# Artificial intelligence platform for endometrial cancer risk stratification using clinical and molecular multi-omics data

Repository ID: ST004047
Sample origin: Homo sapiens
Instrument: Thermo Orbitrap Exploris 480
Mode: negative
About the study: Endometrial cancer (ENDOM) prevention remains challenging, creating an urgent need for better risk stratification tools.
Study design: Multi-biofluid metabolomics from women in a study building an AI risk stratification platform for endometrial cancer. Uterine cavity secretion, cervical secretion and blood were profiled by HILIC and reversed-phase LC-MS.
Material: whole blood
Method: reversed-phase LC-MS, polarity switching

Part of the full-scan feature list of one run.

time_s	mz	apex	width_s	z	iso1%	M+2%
391	199.134	1.0e6	4	-	-	-
391	340.000	8.2e5	4	1	30	-
391	378.101	6.8e5	5	-	-	-
391	531.280	5.8e5	6	1	29	-
392	381.137	6.4e5	4	-	-	-
392	287.612	1.4e6	8	-	-	-
392	509.275	7.1e5	5	1	28	-
393	331.176	2.2e6	3	-	-	-
393	327.652	2.0e6	7	2	44	-
393	515.286	1.6e6	5	1	29	-
394	211.134	1.7e6	9	1	16	-
394	269.078	1.4e6	4	-	-	-
394	253.144	3.7e6	3	-	-	-
394	429.195	1.6e6	5	-	-	-
394	471.311	6.7e5	4	-	-	-
395	273.111	2.8e6	3	-	-	-
395	528.263	2.6e6	4	1	25	-
395	583.312	2.1e6	5	1	29	-
395	207.139	1.6e6	5	-	-	-
395	550.246	1.0e6	6	-	-	-
395	215.165	7.5e5	5	-	-	-
395	273.171	7.4e5	5	-	-	-
395	495.260	5.9e5	7	-	-	-
396	274.192	6.7e6	3	1	11	-
396	425.080	2.1e6	5	1	18	-
396	530.309	1.6e6	5	1	36	-
396	514.284	1.4e6	5	-	-	-
396	710.388	1.2e6	3	-	-	-
396	281.139	9.2e5	4	-	-	-
396	301.203	8.2e5	4	-	-	-
396	732.370	7.9e5	3	-	-	-
396	337.060	7.8e5	5	-	-	-
396	411.066	6.6e5	5	-	-	-
396	116.928	5.2e6	12	-	-	-
396	346.052	3.8e6	4	-	-	-
396	297.051	2.9e6	5	-	-	-
396	412.211	2.1e6	5	2	32	-
396	829.200	2.1e6	3	-	-	-
396	177.092	2.0e6	3	-	-	-
396	339.018	2.0e6	3	-	-	-
396	807.218	1.9e6	3	-	-	-
396	221.082	1.9e6	3	-	-	-
396	277.048	1.8e6	5	-	-	-
396	630.115	1.4e6	3	-	-	-
396	727.331	1.1e6	3	-	-	-
396	547.252	1.1e6	4	-	-	-
396	321.095	1.0e6	5	-	-	-
396	628.058	1.0e6	3	-	-	-
396	359.051	9.8e5	4	-	-	-
396	606.076	9.5e5	4	-	-	-
396	561.111	9.5e5	3	-	-	-
396	321.030	8.3e5	4	-	-	-
396	299.048	8.1e5	4	-	-	-
396	533.284	7.9e5	3	-	-	-
396	321.083	7.2e5	4	-	-	-
396	375.148	6.1e5	3	-	-	-
396	273.145	6.1e5	3	-	-	-
396	149.097	5.8e5	3	-	-	-
397	347.186	4.5e6	4	1	21	-
397	391.144	3.3e6	5	-	-	-
397	319.033	1.6e6	5	-	-	-
397	373.132	1.5e6	5	1	31	-
397	329.062	1.5e6	5	-	-	-
397	393.141	9.9e5	4	-	-	-
397	307.130	9.1e5	4	-	-	-
397	539.126	5.9e5	4	-	-	-
398	415.216	5.3e6	5	1	22	-
398	457.116	2.8e6	4	1	25	28
398	183.103	2.2e6	4	-	-	-
398	405.228	1.7e6	3	1	29	-
398	381.034	6.1e5	5	-	-	-
398	337.157	5.8e5	5	-	-	-
398	234.984	3.3e6	4	-	-	-
398	371.190	2.2e6	5	-	-	-
398	197.155	1.6e6	5	-	-	-
398	263.127	1.3e6	3	-	-	-
398	405.264	1.3e6	6	-	-	-
398	236.980	1.1e6	4	-	-	-
398	163.076	1.1e6	7	-	-	-
398	179.071	9.9e5	4	-	-	-
398	223.095	9.8e5	7	-	-	-
398	279.918	6.1e5	3	-	-	-
399	497.275	2.5e6	5	1	26	-
399	223.134	2.4e6	4	-	-	-
399	407.280	1.2e6	5	1	27	-
399	593.294	1.1e6	4	1	46	-
399	245.139	1.1e6	4	-	-	-
399	209.155	7.5e5	12	-	-	-
399	119.087	7.0e5	3	-	-	-
400	539.250	5.8e6	5	1	32	7
400	221.118	1.9e6	3	-	-	-
400	211.036	1.8e6	3	-	-	-
400	385.205	1.4e6	4	1	21	-
400	561.231	1.1e6	3	1	44	-
400	211.095	6.1e5	3	-	-	-
400	412.196	6.0e5	3	-	-	-
400	476.182	2.1e6	3	1	36	-
400	229.054	1.1e6	5	-	-	-
400	389.233	8.5e5	4	-	-	-
400	695.362	7.2e5	3	-	-	-
400	579.280	5.8e5	3	-	-	-
401	381.174	2.7e6	4	1	25	-
401	256.192	2.0e6	4	-	-	-
402	610.359	4.7e6	3	1	32	-
402	565.302	4.2e6	7	1	36	-
402	631.240	2.8e6	4	1	31	-
402	324.904	1.9e6	4	-	-	-
402	587.284	9.2e5	6	-	-	-
402	199.134	7.5e5	7	-	-	-
402	599.251	4.6e6	4	1	29	-
402	349.167	3.5e6	7	2	38	-
402	96.960	2.1e6	58	-	-	-
402	293.116	1.2e6	7	-	-	-
402	527.250	8.1e5	5	-	-	-
402	309.207	5.8e5	5	-	-	-
403	257.129	4.6e6	4	-	-	-
403	425.117	4.1e6	5	1	21	35
403	321.171	3.0e6	5	1	15	-
403	531.164	2.8e6	5	1	30	-
403	735.324	2.7e6	3	-	-	-
403	91.791	2.2e6	5	-	-	-
403	643.214	1.4e6	5	-	-	-
403	613.167	1.1e6	4	-	-	-
403	236.078	1.0e6	3	-	-	-
403	187.134	9.7e5	3	-	-	-
403	173.118	8.8e5	5	-	-	-
403	229.098	8.3e5	4	-	-	-
403	479.172	7.6e5	5	-	-	-
403	277.181	6.5e5	3	-	-	-
403	335.223	6.3e5	6	-	-	-
404	253.144	5.4e6	6	1	22	-
404	621.232	2.7e6	5	1	40	-
404	435.147	2.3e6	4	-	-	-
404	323.101	2.0e6	4	-	-	-
404	298.943	1.5e6	3	-	-	-
404	315.181	1.1e6	3	-	-	-
404	273.044	6.5e5	4	-	-	-
404	734.141	6.1e5	5	-	-	-
404	275.127	6.1e5	8	-	-	-
404	589.301	2.1e6	4	1	41	-
404	193.087	1.8e6	5	-	-	-
404	648.238	1.7e6	5	-	-	-
404	359.117	1.2e6	5	-	-	-
404	526.248	6.4e5	7	-	-	-
405	262.620	5.1e6	6	2	24	-
405	411.184	4.0e6	5	1	23	-
405	854.448	1.6e6	3	1	59	-
405	663.230	1.2e6	5	-	-	-
405	566.332	7.8e5	5	-	-	-
405	422.327	6.6e5	5	-	-	-
406	546.305	5.4e6	4	1	32	-
406	513.270	2.4e6	3	-	-	-
406	476.182	2.1e6	5	-	-	-
406	498.290	2.1e6	4	-	-	-
406	641.354	1.9e6	4	1	43	-
406	166.095	1.4e6	5	-	-	-
406	742.411	1.4e6	3	-	-	-
406	393.264	1.2e6	4	-	-	-
406	432.193	1.2e6	9	-	-	-
406	320.173	8.2e5	3	-	-	-
406	459.141	7.0e5	5	-	-	-
406	121.029	3.9e6	8	-	-	-
406	422.887	3.3e6	4	1	17	-
406	434.266	1.3e6	3	-	-	-
406	522.260	1.1e6	3	-	-	-
406	591.319	1.0e6	4	-	-	-
406	628.307	9.7e5	3	-	-	-
406	198.150	9.6e5	8	-	-	-
406	405.264	9.1e5	2	-	-	-
406	139.113	8.3e5	3	-	-	-
406	337.156	8.2e5	4	-	-	-
406	469.029	5.8e5	34	-	-	-
407	385.238	5.4e6	4	1	25	-
407	167.108	2.9e6	3	-	-	-
407	647.235	2.9e6	7	-	-	-
407	270.096	2.4e6	4	-	-	-
407	351.163	2.3e6	7	1	20	-
407	615.246	2.1e6	8	1	44	-
407	449.131	1.3e6	8	-	-	-
407	367.226	9.7e5	3	-	-	-
407	437.240	7.4e5	5	-	-	-
407	287.123	7.3e5	4	-	-	-
408	329.233	6.6e6	8	1	22	-
408	624.338	4.8e6	7	1	35	8
408	83.025	3.9e6	27	-	-	-
408	240.058	3.3e6	4	1	12	-
408	627.374	3.2e6	6	1	34	-
408	267.121	1.9e6	3	-	-	-
408	233.067	1.2e6	10	-	-	-
408	581.239	1.1e6	4	-	-	-
408	395.153	1.1e6	4	-	-	-
408	509.239	9.8e5	10	-	-	-
408	195.913	9.2e5	3	-	-	-
408	197.910	8.0e5	3	-	-	-
408	582.244	6.9e5	3	-	-	-
408	225.025	6.2e6	4	-	-	-
408	244.908	5.7e6	5	-	-	-
408	246.905	5.3e6	5	-	-	-
408	397.205	5.1e6	5	1	21	-
408	469.226	4.0e6	5	1	27	-
408	443.156	3.7e6	4	1	26	-
408	509.275	3.0e6	3	1	29	-
408	241.056	2.8e6	4	-	-	-
408	231.065	1.9e6	9	-	-	-
408	646.321	1.8e6	7	1	38	-
408	248.902	1.6e6	4	-	-	-
408	348.275	1.2e6	4	-	-	-
408	265.063	1.1e6	6	-	-	-
408	276.618	6.4e5	6	-	-	-
408	471.113	6.4e5	6	-	-	-
409	232.059	5.5e6	8	2	20	-
409	465.138	9.7e5	5	-	-	-
409	583.312	7.5e5	6	-	-	-
410	567.317	5.8e6	8	1	35	-
410	446.291	5.5e6	3	1	30	-
410	220.941	3.6e6	5	-	-	-
410	660.342	1.4e6	4	1	36	-
410	244.138	1.4e6	9	-	-	-
410	363.163	1.3e6	9	1	26	-
410	271.063	1.2e6	7	2	32	-
410	326.141	8.9e5	5	-	-	-
410	233.057	8.1e5	4	-	-	-
410	212.078	7.4e5	7	-	-	-
410	456.048	7.2e5	3	-	-	-
410	528.294	6.2e5	3	-	-	-
410	611.342	6.0e5	4	-	-	-
410	288.619	5.8e5	5	-	-	-
410	231.059	6.5e6	9	2	27	-
410	121.029	3.4e6	3	-	-	-
410	478.198	2.8e6	3	1	36	-
410	254.090	2.4e6	7	2	30	-
410	311.223	1.6e6	5	-	-	-
410	359.124	1.4e6	5	1	19	-
410	387.026	8.2e5	32	-	-	-
410	461.131	7.2e5	8	-	-	-
410	283.109	6.6e5	17	-	-	-
410	485.327	6.6e5	4	-	-	-
411	252.073	2.1e6	5	-	-	-
411	96.960	1.3e6	9	-	-	-
411	455.228	1.1e6	3	1	24	-
412	121.102	2.7e6	3	-	-	-
412	597.235	1.3e6	15	-	-	-
412	251.129	7.3e5	4	-	-	-
412	287.126	1.2e6	4	-	-	-
412	652.345	9.3e5	6	-	-	-
412	325.202	8.7e5	8	1	29	-
413	265.144	5.1e6	5	1	17	-
413	239.075	4.3e6	8	-	-	-
413	269.137	2.5e6	4	1	11	-
413	451.177	2.2e6	5	1	29	-
413	454.152	1.7e6	6	1	23	-
413	221.155	1.5e6	4	-	-	-
413	272.111	1.5e6	3	-	-	-
413	461.239	1.1e6	5	-	-	-
413	181.087	9.8e5	4	-	-	-
413	137.097	9.2e5	4	-	-	-
413	274.192	9.2e5	4	-	-	-
413	503.302	6.4e5	3	-	-	-
414	379.195	1.2e6	7	1	25	-
414	477.162	1.0e6	8	1	28	-
414	233.079	9.8e5	9	-	-	-
414	271.228	6.7e5	5	-	-	-
414	399.184	6.3e5	5	1	31	-
414	641.354	1.8e6	5	1	35	-
414	250.070	1.3e6	9	-	-	-
414	249.111	1.1e6	3	-	-	-
414	320.173	8.2e5	5	2	37	-
414	353.173	7.4e5	7	-	-	-
415	223.170	3.9e6	3	1	16	-
415	417.213	2.0e6	4	1	21	-
415	344.157	1.5e6	6	2	31	-
415	302.661	1.4e6	6	2	34	-
415	583.276	1.1e6	5	1	43	-
415	487.254	6.0e5	8	-	-	-
415	663.336	6.0e5	5	1	40	-
415	439.195	5.9e5	4	-	-	-
416	397.169	3.7e6	5	1	24	6
416	471.242	2.8e6	5	1	23	-
416	155.027	2.6e6	3	1	10	32
416	596.287	1.5e6	4	1	32	-
416	239.576	1.1e6	8	-	-	-
416	335.101	5.8e5	5	-	-	-
416	245.067	4.2e6	7	2	24	-
416	313.119	2.7e6	5	1	18	-
416	163.076	2.3e6	4	-	-	-
416	287.612	1.5e6	7	2	42	-
416	493.244	1.1e6	5	1	34	-
416	201.025	8.3e5	15	-	-	-
416	226.067	6.9e5	7	-	-	-
416	709.377	6.5e5	5	1	51	-
417	243.160	4.6e6	7	1	14	-
417	300.200	1.0e6	3	-	-	-
417	425.200	9.6e5	5	-	-	-
417	382.203	9.0e5	4	-	-	-
417	399.221	8.7e5	3	-	-	-
417	277.181	7.2e5	5	-	-	-
417	211.170	6.4e5	5	-	-	-
417	422.229	6.3e5	4	-	-	-
418	247.095	6.7e6	9	1	13	-
418	121.102	5.8e6	4	1	11	-
418	309.171	1.8e6	3	1	16	-
418	545.204	1.7e6	7	1	37	-
418	266.888	1.3e6	5	-	-	-
418	264.891	9.7e5	5	-	-	-
418	471.311	8.7e5	5	1	25	-
418	487.343	7.6e5	9	1	30	-
418	223.134	7.4e5	4	-	-	-
418	211.134	3.1e6	4	1	13	-
418	465.249	2.2e6	4	-	-	-
418	387.254	1.3e6	4	1	30	-
418	496.274	1.2e6	5	-	-	-
418	223.051	6.5e5	8	-	-	-
419	469.226	3.0e6	6	1	26	-
419	240.082	1.4e6	7	-	-	-
419	404.213	1.1e6	5	2	54	-
419	228.160	6.4e5	4	-	-	-
419	599.251	6.3e5	7	1	48	-
419	167.144	6.2e5	3	-	-	-
419	292.189	6.0e5	3	-	-	-
419	253.108	3.5e6	5	1	11	-
419	485.327	1.4e6	4	1	30	-
419	155.108	1.3e6	3	-	-	-
419	577.299	1.2e6	5	1	40	-
419	225.111	7.8e5	3	-	-	-
419	275.090	6.3e5	3	-	-	-
420	277.142	2.6e6	5	1	16	-
420	199.170	2.6e6	3	1	13	-
420	473.288	2.6e6	4	1	33	13
420	265.108	2.2e6	7	1	15	-
420	213.150	1.5e6	4	-	-	-
420	407.280	1.4e6	5	1	24	-
420	269.176	1.2e6	5	-	-	-
420	282.628	1.2e6	5	2	34	-
420	209.118	1.1e6	4	-	-	-
420	237.149	9.2e5	5	-	-	-
420	331.192	7.9e5	5	-	-	-
420	501.322	6.5e5	5	1	45	-
420	242.176	6.0e5	3	-	-	-
421	427.216	4.2e6	5	1	25	-
421	482.183	3.3e6	5	1	26	-
421	415.216	2.9e6	5	1	19	-
421	479.208	2.7e6	5	1	29	-
421	405.229	9.7e5	4	1	30	-
421	465.193	9.4e5	3	-	-	-
421	213.067	7.8e5	3	-	-	-
421	455.164	6.0e5	3	-	-	-
421	466.197	1.0e6	3	-	-	-
421	319.131	7.3e5	5	-	-	-
422	207.139	2.7e6	5	-	-	-
422	335.223	1.9e6	7	1	26	-
422	466.257	1.8e6	4	1	30	-
422	323.186	1.7e6	6	1	25	-
422	489.270	1.2e6	7	1	29	-
422	317.212	1.1e6	5	-	-	-
422	441.213	9.2e5	3	-	-	-
422	265.181	8.8e5	4	-	-	-
422	528.177	6.4e5	3	-	-	-
423	89.024	6.1e6	28	-	-	-
423	465.138	2.8e6	9	1	21	-
423	478.198	1.8e6	4	-	-	-
423	267.160	1.8e6	8	1	19	-
423	493.280	1.2e6	4	1	27	-
423	625.360	1.1e6	4	-	-	-
423	255.079	8.5e5	3	-	-	-
423	83.025	4.1e6	17	-	-	-
423	239.129	1.6e6	3	-	-	-
423	309.171	9.7e5	7	-	-	-
423	225.561	7.2e5	10	-	-	-
423	209.155	6.3e5	8	-	-	-
424	389.270	4.3e6	9	1	30	-
424	121.029	3.5e6	6	-	-	-
424	191.108	2.9e6	7	1	10	-
424	195.139	2.2e6	4	-	-	-
424	437.161	1.6e6	5	1	21	-
424	392.692	1.5e6	6	2	67	-
424	533.180	1.3e6	5	1	31	-
424	489.247	1.2e6	3	-	-	-
424	200.012	1.1e6	3	-	-	-
424	329.176	9.8e5	3	-	-	-
424	433.281	7.0e5	6	-	-	-
425	537.250	3.1e6	5	1	41	-
425	761.337	2.6e6	3	1	35	10
425	427.133	2.0e6	5	1	24	35
425	310.838	1.1e6	4	-	-	-
425	786.391	9.0e5	4	1	37	-
425	739.354	7.7e5	3	-	-	-
425	93.071	7.0e5	3	-	-	-
425	163.076	6.8e6	3	1	10	-
425	387.254	3.0e6	4	-	-	-
425	115.076	2.6e6	12	-	-	-
425	295.131	2.0e6	5	-	-	-
425	603.222	1.8e6	6	1	37	-
425	313.238	1.3e6	4	-	-	-
425	333.207	1.3e6	4	1	27	-
426	473.218	4.2e6	3	1	29	-
426	225.059	3.9e6	8	-	-	-
426	351.164	1.6e6	7	-	-	-
426	265.063	8.8e5	9	2	37	-
426	449.131	8.0e5	9	-	-	-
427	253.144	3.8e6	3	-	-	-
